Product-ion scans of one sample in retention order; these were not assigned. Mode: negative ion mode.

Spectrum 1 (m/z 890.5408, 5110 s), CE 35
{{854.3748, 3}, {844.6674, 19}, {843.9702, 5}, {831.3819, 2}, {830.5192, 100}, {759.5150, 23}}

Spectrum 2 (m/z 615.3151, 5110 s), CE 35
{{597.4423, 5}, {579.3624, 100}, {569.1319, 2}, {453.3373, 8}, {416.6713, 3}, {341.2007, 33}, {323.2369, 10}}

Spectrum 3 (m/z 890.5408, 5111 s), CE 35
{{873.7573, 3}, {853.6177, 3}, {845.6586, 23}, {844.7850, 8}, {832.5218, 2}, {831.6437, 100}, {830.5198, 30}, {760.4814, 19}, {759.4189, 8}}

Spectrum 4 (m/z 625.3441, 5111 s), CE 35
{{608.7978, 4}, {607.9664, 11}, {582.0173, 2}, {580.2650, 100}, {502.2421, 4}, {457.5258, 21}, {445.4146, 20}, {369.0231, 2}}

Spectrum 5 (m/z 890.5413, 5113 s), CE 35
{{844.5775, 26}, {831.4879, 3}, {830.5200, 100}, {829.3103, 3}, {785.4955, 3}, {759.5135, 20}}

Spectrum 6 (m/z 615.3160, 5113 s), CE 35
{{579.3571, 100}, {571.6680, 2}, {569.1606, 3}, {547.3091, 2}, {453.3387, 5}, {341.1783, 35}, {331.1301, 2}, {323.1434, 18}, {255.2701, 6}}

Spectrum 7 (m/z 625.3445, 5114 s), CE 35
{{609.5877, 3}, {607.9346, 3}, {580.3467, 100}, {579.3060, 26}, {562.1715, 2}, {445.5220, 3}}

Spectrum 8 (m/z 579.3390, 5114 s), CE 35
{{544.3985, 4}, {484.1550, 2}, {342.1476, 14}, {341.1392, 100}, {324.0628, 3}, {323.1027, 27}, {297.2021, 2}, {256.2237, 4}, {255.2699, 19}, {179.0499, 3}}

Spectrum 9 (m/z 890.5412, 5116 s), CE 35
{{844.5046, 26}, {830.5799, 100}, {759.4205, 21}}

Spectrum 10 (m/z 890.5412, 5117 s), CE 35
{{855.2573, 3}, {845.4370, 19}, {844.4366, 7}, {831.5526, 100}, {830.7093, 32}, {760.4747, 15}, {759.4724, 5}}

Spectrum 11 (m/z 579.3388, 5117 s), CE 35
{{544.3510, 3}, {542.1884, 3}, {342.1208, 13}, {341.1508, 100}, {324.2165, 4}, {323.1763, 32}, {256.3078, 4}, {178.9768, 3}}

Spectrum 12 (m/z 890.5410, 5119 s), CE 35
{{875.7473, 3}, {855.5005, 4}, {845.5551, 25}, {844.4281, 13}, {831.5928, 100}, {830.5425, 37}, {760.5246, 12}, {759.2975, 10}}

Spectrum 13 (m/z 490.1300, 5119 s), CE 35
{{455.2828, 2}, {454.2326, 100}}

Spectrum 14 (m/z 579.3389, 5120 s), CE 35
{{544.2549, 10}, {542.2941, 4}, {484.1286, 4}, {417.3109, 2}, {342.2055, 13}, {341.1483, 100}, {323.1164, 23}, {256.2242, 3}, {255.2328, 27}, {178.9566, 2}}

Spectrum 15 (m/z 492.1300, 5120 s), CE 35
{{474.4058, 2}, {473.2893, 4}, {457.2644, 3}, {456.1867, 100}, {455.1453, 26}, {454.2422, 40}}

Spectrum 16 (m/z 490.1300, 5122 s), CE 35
{{455.2425, 3}, {454.2088, 100}, {452.2221, 3}}

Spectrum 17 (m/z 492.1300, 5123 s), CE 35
{{457.2541, 2}, {456.2523, 100}, {455.4458, 19}, {454.2633, 40}}

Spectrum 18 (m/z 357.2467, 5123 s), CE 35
{{341.2794, 12}, {339.2751, 100}, {323.2499, 11}, {315.2680, 3}, {299.3085, 4}, {257.2401, 2}, {243.2465, 4}, {228.9916, 3}, {215.0007, 3}, {213.2178, 2}, {185.1268, 2}}

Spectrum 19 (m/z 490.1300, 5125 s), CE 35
{{454.2300, 100}}

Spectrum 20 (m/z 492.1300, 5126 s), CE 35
{{456.2259, 100}, {455.2272, 22}, {454.2546, 44}}

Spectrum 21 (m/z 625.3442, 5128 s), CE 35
{{606.7664, 3}, {589.3290, 2}, {587.4802, 3}, {583.4770, 2}, {579.3709, 100}, {578.7699, 19}, {341.1573, 4}}

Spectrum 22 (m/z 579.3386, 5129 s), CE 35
{{543.2672, 9}, {541.3306, 4}, {483.2483, 3}, {385.1743, 2}, {341.1517, 100}, {323.1447, 21}, {178.8647, 3}}

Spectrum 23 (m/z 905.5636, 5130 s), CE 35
{{892.2788, 8}, {887.1979, 2}, {886.2823, 32}, {870.5122, 4}, {867.3732, 13}, {862.3162, 5}, {860.0110, 12}, {846.6560, 100}, {834.3954, 15}, {821.9589, 8}, {819.6028, 5}, {801.6442, 3}, {796.9035, 9}, {789.4333, 5}, {778.2214, 4}, {775.5839, 44}, {687.4702, 4}, {666.0170, 14}, {635.4278, 9}, {603.7851, 10}, {592.6298, 12}, {576.3697, 14}, {460.9879, 4}, {453.4313, 12}, {452.3478, 42}, {374.8032, 4}, {255.0404, 11}}

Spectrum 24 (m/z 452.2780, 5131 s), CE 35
{{257.2513, 10}, {256.3006, 100}, {196.0864, 3}}

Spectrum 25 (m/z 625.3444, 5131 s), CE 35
{{607.2764, 2}, {579.1748, 100}, {341.1357, 4}, {323.1844, 3}}

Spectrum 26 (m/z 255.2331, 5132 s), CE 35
{{239.2137, 6}, {237.1585, 100}, {225.2400, 7}, {219.1105, 4}, {216.9028, 6}, {211.1655, 65}, {183.1737, 15}, {171.1859, 6}, {157.1738, 3}, {139.1096, 3}, {129.0531, 4}}

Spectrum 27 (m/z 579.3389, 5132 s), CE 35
{{543.1069, 8}, {541.4625, 3}, {480.4149, 3}, {341.2098, 100}, {323.1965, 18}, {255.2560, 13}, {178.9954, 6}}

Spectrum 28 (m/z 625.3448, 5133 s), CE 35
{{579.1744, 100}, {341.1524, 4}}

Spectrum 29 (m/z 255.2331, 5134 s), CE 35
{{237.1699, 100}, {218.2241, 2}, {216.8917, 9}, {211.1859, 83}, {193.2048, 6}, {191.1207, 2}, {183.8633, 2}, {183.1966, 11}, {150.9357, 3}, {139.1104, 2}, {129.0847, 6}, {96.9611, 2}}

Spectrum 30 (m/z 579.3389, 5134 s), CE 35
{{545.8383, 2}, {543.3688, 8}, {541.0418, 5}, {535.8145, 4}, {492.3395, 3}, {341.2427, 100}, {323.1516, 23}, {297.0408, 3}, {255.2979, 14}, {178.8662, 2}}

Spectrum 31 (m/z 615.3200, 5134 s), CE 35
{{611.2757, 3}, {597.5376, 2}, {592.2778, 4}, {579.2916, 65}, {567.2502, 2}, {553.1579, 2}, {500.6119, 5}, {485.5577, 2}, {455.2379, 3}, {417.3831, 3}, {341.1912, 100}, {332.7746, 4}, {323.0682, 11}, {297.2458, 2}, {214.9971, 3}}

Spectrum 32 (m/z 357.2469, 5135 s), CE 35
{{341.3433, 19}, {339.2926, 100}, {323.3274, 16}, {312.9783, 2}, {299.2514, 3}, {297.3068, 6}, {285.3330, 3}, {243.2835, 3}, {229.1673, 4}, {215.1789, 4}, {185.1221, 4}}

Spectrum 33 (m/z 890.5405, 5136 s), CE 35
{{844.4760, 28}, {843.7993, 3}, {830.6349, 100}, {830.0302, 10}, {785.4772, 3}, {759.5218, 26}}

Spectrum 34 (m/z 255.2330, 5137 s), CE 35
{{240.1449, 3}, {237.1465, 100}, {228.0459, 4}, {219.1572, 3}, {216.8298, 8}, {212.0014, 3}, {211.2327, 81}, {195.0921, 10}, {193.2031, 4}, {183.1118, 7}, {165.1026, 3}, {158.1764, 2}, {153.1817, 5}, {132.1731, 3}, {97.0209, 5}, {92.8846, 3}}

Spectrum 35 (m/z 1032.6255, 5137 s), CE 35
{{1014.1489, 41}, {1011.9150, 20}, {986.4382, 56}, {936.4615, 100}, {884.3431, 22}, {830.5474, 84}, {825.4867, 18}, {641.1528, 66}, {628.0469, 54}, {604.5768, 72}, {557.7491, 53}, {452.3228, 66}, {418.3824, 39}}

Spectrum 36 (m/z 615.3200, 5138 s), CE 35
{{596.9639, 4}, {579.2523, 51}, {571.2512, 5}, {569.3597, 5}, {543.3383, 2}, {378.4272, 3}, {341.2518, 100}, {323.2108, 13}, {207.1757, 3}}

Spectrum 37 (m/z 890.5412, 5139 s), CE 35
{{844.5106, 19}, {830.5734, 100}, {773.4965, 3}, {759.5726, 17}}

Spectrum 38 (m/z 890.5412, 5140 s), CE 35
{{855.4124, 4}, {845.6135, 20}, {844.6512, 12}, {831.5988, 100}, {830.5521, 43}, {786.5783, 2}, {774.5125, 2}, {773.6918, 3}, {760.4560, 13}, {759.4875, 9}}

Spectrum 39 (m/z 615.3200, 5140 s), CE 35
{{596.6728, 7}, {591.9984, 3}, {579.2003, 45}, {519.6922, 3}, {445.4556, 2}, {341.2455, 100}, {323.0276, 8}, {305.2626, 2}, {277.2647, 3}, {255.2306, 10}, {207.1565, 2}}

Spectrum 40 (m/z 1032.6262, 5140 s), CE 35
{{1014.5120, 17}, {985.9091, 97}, {974.0745, 43}, {958.5067, 35}, {931.3247, 100}, {904.4640, 47}, {867.1626, 14}, {830.7643, 82}, {738.8361, 37}, {713.3433, 88}, {701.8009, 47}, {535.9059, 49}}

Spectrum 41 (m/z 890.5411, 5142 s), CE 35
{{844.6387, 24}, {830.4899, 100}, {759.5419, 21}}

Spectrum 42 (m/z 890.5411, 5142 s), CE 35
{{855.4711, 3}, {853.3469, 2}, {845.5385, 31}, {844.4371, 10}, {831.5790, 100}, {830.4641, 41}, {791.6212, 2}, {774.3121, 3}, {760.4803, 17}, {759.5060, 11}}

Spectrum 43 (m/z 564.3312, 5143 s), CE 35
{{528.1044, 10}, {504.3498, 100}, {468.2766, 5}, {219.9562, 3}}

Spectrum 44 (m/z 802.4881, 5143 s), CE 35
{{795.0454, 5}, {784.2332, 15}, {766.2901, 7}, {764.9937, 5}, {756.4407, 13}, {746.5974, 5}, {742.6970, 5}, {702.4485, 5}, {676.0821, 5}, {666.4748, 16}, {605.5814, 5}, {540.3819, 23}, {522.1933, 17}, {516.1973, 5}, {476.4255, 5}, {472.0569, 8}, {458.4456, 9}, {456.2977, 6}, {447.4807, 6}, {343.3199, 67}, {341.1632, 6}, {327.3326, 20}, {325.2957, 12}, {309.0350, 11}, {295.3559, 24}, {294.7019, 4}, {293.3079, 11}, {279.2888, 100}}

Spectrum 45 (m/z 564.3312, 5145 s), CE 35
{{528.0741, 4}, {504.3911, 100}, {468.1828, 3}, {279.3307, 2}}

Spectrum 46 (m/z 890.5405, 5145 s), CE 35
{{873.5098, 2}, {872.7363, 2}, {845.8275, 8}, {845.2245, 17}, {844.1993, 10}, {831.5095, 100}, {830.4655, 39}, {796.8088, 4}, {760.5854, 16}, {759.4890, 12}}

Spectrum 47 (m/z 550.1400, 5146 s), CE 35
{{535.6690, 7}, {532.3847, 7}, {531.2938, 6}, {514.2074, 37}, {513.1241, 5}, {512.2462, 4}, {511.4214, 4}, {501.4335, 2}, {477.9996, 3}, {454.2522, 100}, {452.2877, 4}, {394.8707, 3}, {311.2916, 2}, {294.1641, 6}, {287.0363, 2}, {270.9633, 2}, {219.7935, 91}, {217.7913, 4}, {201.8179, 20}, {166.8966, 4}}

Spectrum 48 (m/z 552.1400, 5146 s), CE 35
{{535.4099, 3}, {534.4335, 5}, {533.5936, 9}, {523.2113, 3}, {516.1810, 38}, {514.3409, 29}, {509.2571, 3}, {508.1658, 33}, {506.0586, 19}, {498.2697, 6}, {495.3044, 4}, {494.5416, 2}, {479.4999, 6}, {478.2363, 6}, {474.4788, 4}, {456.2179, 100}, {455.1809, 18}, {454.1028, 8}, {451.2975, 3}, {364.6674, 4}, {296.0494, 5}, {293.8282, 2}, {267.8444, 6}, {221.9217, 66}, {220.7507, 5}, {219.8883, 18}, {203.8370, 31}, {168.9649, 4}}

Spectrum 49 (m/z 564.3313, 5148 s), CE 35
{{528.1704, 3}, {504.3372, 100}}

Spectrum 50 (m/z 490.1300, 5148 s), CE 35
{{454.2287, 100}, {452.2079, 2}, {293.3290, 3}}

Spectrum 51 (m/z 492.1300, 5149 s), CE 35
{{456.2347, 100}, {455.3790, 19}, {454.2447, 42}}

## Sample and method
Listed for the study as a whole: food metagenome, blank sample
MS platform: LTQ-FT (Thermo Fisher Scientific)
Sample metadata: organism: food metagenome; food: Tofu
Data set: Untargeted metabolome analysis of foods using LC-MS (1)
